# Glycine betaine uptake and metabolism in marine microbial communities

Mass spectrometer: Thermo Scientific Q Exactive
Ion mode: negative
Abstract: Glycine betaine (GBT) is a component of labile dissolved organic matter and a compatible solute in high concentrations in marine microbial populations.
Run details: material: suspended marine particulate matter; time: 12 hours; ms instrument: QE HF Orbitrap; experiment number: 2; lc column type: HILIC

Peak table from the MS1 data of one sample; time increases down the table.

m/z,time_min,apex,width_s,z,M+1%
186.0252,12.00,2.1e5,17,-,-
172.9572,12.00,1.2e5,15,-,-
97.0396,12.02,1.6e5,23,-,-
121.0397,12.02,1.1e5,7,-,-
60.9731,12.04,1.7e5,14,-,-
226.0183,12.04,1.3e5,12,-,-
173.0825,12.04,1.2e5,5,-,-
85.0284,12.05,1.3e5,6,-,-
125.0346,12.07,1.7e5,7,-,-
96.0080,12.08,1.3e5,8,-,-
226.0542,12.11,3.6e5,85,-,-
222.9146,12.13,1.2e5,8,-,-
214.0484,12.14,3.4e5,9,-,-
132.0292,12.14,2.1e5,11,-,-
60.9573,12.17,2.8e5,9,-,-
96.9762,12.19,1.5e5,6,-,-
60.9799,12.21,5.5e5,4,-,-
138.0187,12.21,2.3e5,36,-,-
61.9981,12.21,2.2e5,6,-,-
210.0591,12.21,1.5e5,14,-,-
157.0117,12.21,9.9e4,7,-,-
92.0242,12.22,4.9e5,8,-,-
82.0286,12.22,4.5e5,5,-,-
111.0553,12.22,4.0e5,5,-,-
138.0663,12.22,1.9e5,20,-,-
61.9912,12.22,1.5e5,14,-,-
122.9665,12.22,1.1e5,13,-,-
96.0080,12.22,8.5e4,9,-,-
89.0232,12.24,1.1e5,9,-,-
60.9671,12.27,8.0e5,8,-,-
61.0100,12.27,1.5e5,31,-,-
80.9156,12.30,1.4e5,19,-,-
147.0290,12.32,5.0e5,16,-,-
77.0534,12.32,3.1e5,10,-,-
101.0233,12.32,2.3e5,15,-,-
131.0354,12.33,7.6e5,7,-,-
60.8696,12.33,7.4e5,6,-,-
171.0669,12.33,7.1e5,5,-,-
130.0401,12.33,6.9e5,8,-,-
148.0508,12.33,5.8e5,5,-,-
157.0511,12.33,5.5e5,5,-,-
145.0134,12.33,3.3e5,12,-,-
189.0776,12.33,2.9e5,33,-,-
173.0825,12.33,2.5e5,15,-,-
144.0559,12.33,2.5e5,7,-,-
172.0622,12.33,2.5e5,15,-,-
137.0347,12.33,1.3e5,14,-,-
171.0154,12.35,6.8e5,12,-,-
73.0283,12.35,4.0e5,44,-,-
222.9147,12.35,2.1e5,61,-,-
85.0284,12.35,1.4e5,7,-,-
100.0029,12.35,1.2e5,9,-,-
88.0028,12.40,1.3e5,16,-,-
110.0348,12.41,2.2e5,15,-,-
80.0105,12.41,1.9e5,184,-,-
214.9334,12.41,1.3e5,14,-,-
122.9665,12.41,9.5e4,7,-,-
156.9423,12.43,2.9e5,37,-,-
138.0663,12.43,2.2e5,10,-,-
80.9734,12.43,1.2e5,15,-,-
280.9057,12.45,1.8e5,35,-,-
213.0726,12.45,1.6e5,11,-,-
61.0270,12.46,3.7e5,27,-,-
228.0319,12.46,2.1e5,17,-,-
162.9593,12.46,1.4e5,36,-,-
60.9786,12.48,3.0e5,13,-,-
188.9539,12.48,1.6e5,37,-,-
121.0397,12.48,1.5e5,9,-,-
206.9521,12.48,9.5e4,7,-,-
148.0507,12.49,4.9e5,9,-,-
61.0050,12.49,4.1e5,15,-,-
140.9646,12.51,3.1e5,34,-,-
124.0506,12.51,2.8e5,12,-,-
162.0666,12.51,2.5e5,15,-,-
215.0740,12.51,1.9e5,42,-,-
142.9799,12.51,1.8e5,11,-,-
272.9243,12.51,1.3e5,11,-,-
61.0168,12.53,7.8e5,6,-,-
61.0367,12.53,1.5e5,11,-,-
256.9112,12.53,1.5e5,9,-,-
181.0137,12.54,1.7e5,11,-,-
85.0283,12.54,1.2e5,7,-,-
100.0392,12.54,9.4e4,7,-,-
72.0079,12.56,1.4e5,15,-,-
60.8697,12.59,7.8e5,17,-,-
61.0105,12.59,1.9e5,14,-,-
60.9734,12.61,2.0e5,12,-,-
180.9574,12.62,4.4e5,39,-,-
238.9486,12.62,2.3e5,34,-,-
96.9589,12.62,8.3e4,8,-,-
132.9834,12.64,3.2e5,78,-,-
213.0729,12.64,1.6e5,32,-,-
272.9246,12.64,1.1e5,6,-,-
130.0401,12.65,6.1e5,8,-,-
61.0270,12.65,2.9e5,12,-,-
228.0346,12.65,2.3e5,31,-,-
118.0400,12.67,5.8e5,8,-,-
121.0285,12.70,8.3e5,12,-,-
171.0669,12.70,8.3e5,8,-,-
120.0557,12.70,8.0e5,12,-,-
121.0509,12.70,7.9e5,9,-,-
186.0780,12.70,7.6e5,6,-,-
159.0669,12.70,7.3e5,5,-,-
123.0553,12.70,6.8e5,7,-,-
82.0399,12.70,6.7e5,5,-,-
175.0619,12.70,6.5e5,6,-,-
124.0506,12.70,6.4e5,9,-,-
111.0553,12.70,6.2e5,8,-,-
105.0447,12.70,6.2e5,10,-,-
107.0240,12.70,5.9e5,9,-,-
95.0240,12.70,5.6e5,6,-,-
81.0446,12.70,5.6e5,5,-,-
133.0510,12.70,5.5e5,9,-,-
162.0666,12.70,5.2e5,7,-,-
189.0777,12.70,5.0e5,5,-,-
110.0348,12.70,4.7e5,7,-,-
99.0188,12.70,4.4e5,7,-,-
108.0192,12.70,4.4e5,6,-,-
147.0667,12.70,4.1e5,10,-,-
190.0730,12.70,4.0e5,6,-,-
121.0397,12.70,3.8e5,7,-,-
172.0622,12.70,3.6e5,6,-,-
202.0730,12.70,3.6e5,7,-,-
144.0558,12.70,3.3e5,8,-,-
146.0715,12.70,3.3e5,13,-,-
96.0556,12.70,3.0e5,8,-,-
93.0083,12.70,2.8e5,7,-,-
201.0778,12.70,2.3e5,8,-,-
174.0666,12.70,1.6e5,7,-,-
416.1451,12.72,2.8e5,8,-,-
60.8697,12.73,7.3e5,11,-,-
375.1318,12.73,2.3e5,11,-,-
341.1094,12.73,1.8e5,11,-,-
352.1463,12.77,4.8e5,13,-,-
375.1192,12.77,2.0e5,9,-,-
103.0025,12.78,5.1e5,12,-,-
60.9567,12.78,3.3e5,33,-,-
249.9703,12.81,2.2e5,30,-,-
177.0775,12.81,1.8e5,14,-,-
115.0026,12.83,1.6e5,21,-,-
152.9855,12.83,1.6e5,8,-,-
116.9334,12.83,9.7e4,9,-,-
72.0079,12.84,1.1e5,5,-,-
149.0460,12.86,1.6e5,7,-,-
60.8697,12.87,8.4e5,20,-,-
61.9982,12.87,2.6e5,16,-,-
66.0086,12.89,6.6e5,6,-,-
82.0286,12.89,6.5e5,9,-,-
68.0130,12.89,6.0e5,9,-,-
148.0508,12.89,5.5e5,15,-,-
95.0239,12.89,5.5e5,6,-,-
136.0507,12.89,5.4e5,12,-,-
82.0399,12.89,5.0e5,5,-,-
134.0350,12.89,4.1e5,9,-,-
110.0349,12.89,3.3e5,9,-,-
147.0668,12.89,3.2e5,9,-,-
107.0240,12.89,2.9e5,10,-,-
65.9973,12.89,2.6e5,6,-,-
138.0664,12.89,2.3e5,8,-,-
172.0623,12.89,2.2e5,11,-,-
137.0348,12.89,2.1e5,6,-,-
121.0397,12.89,1.8e5,14,-,-
76.9868,12.89,1.6e5,6,-,-
125.0347,12.89,1.6e5,9,-,-
89.0232,12.89,1.3e5,19,-,-
133.0510,12.91,3.9e5,11,-,-
111.0189,12.91,1.6e5,12,-,-
88.0028,12.91,1.4e5,22,-,-
160.0509,12.92,1.6e5,13,-,-
199.1701,12.92,1.6e5,14,-,-
202.0731,12.92,1.5e5,11,-,-
162.9592,12.92,1.1e5,9,-,-
61.0101,12.94,1.9e5,8,-,-
210.0591,12.94,1.4e5,26,-,-
196.0627,12.94,7.1e4,10,-,-
60.9474,12.97,4.5e5,93,-,-
101.0233,12.97,1.5e5,27,-,-
187.0620,12.99,1.9e5,16,-,-
120.0557,13.02,4.8e5,19,-,-
93.0083,13.02,2.1e5,14,-,-
265.9104,13.02,1.5e5,24,-,-
189.0777,13.03,2.1e5,16,-,-
61.0039,13.05,7.1e5,6,-,-
60.9791,13.05,4.5e5,6,-,-
102.0549,13.07,1.2e5,17,-,-
134.9809,13.07,8.9e4,9,-,-
304.9207,13.10,1.2e5,7,-,-
228.9320,13.10,1.2e5,11,-,-
256.9466,13.11,9.6e4,10,-,-
61.0268,13.13,3.0e5,33,-,-
114.9352,13.13,2.6e5,10,-,-
76.9902,13.13,2.6e5,110,-,-
256.9112,13.13,2.1e5,11,-,-
105.9348,13.13,1.4e5,80,-,-
82.0286,13.15,6.1e5,10,-,-
148.0508,13.15,5.7e5,12,-,-
134.0350,13.15,4.2e5,12,-,-
177.0776,13.15,2.4e5,11,-,-
97.0396,13.15,2.0e5,5,-,-
61.9985,13.15,1.7e5,9,-,-
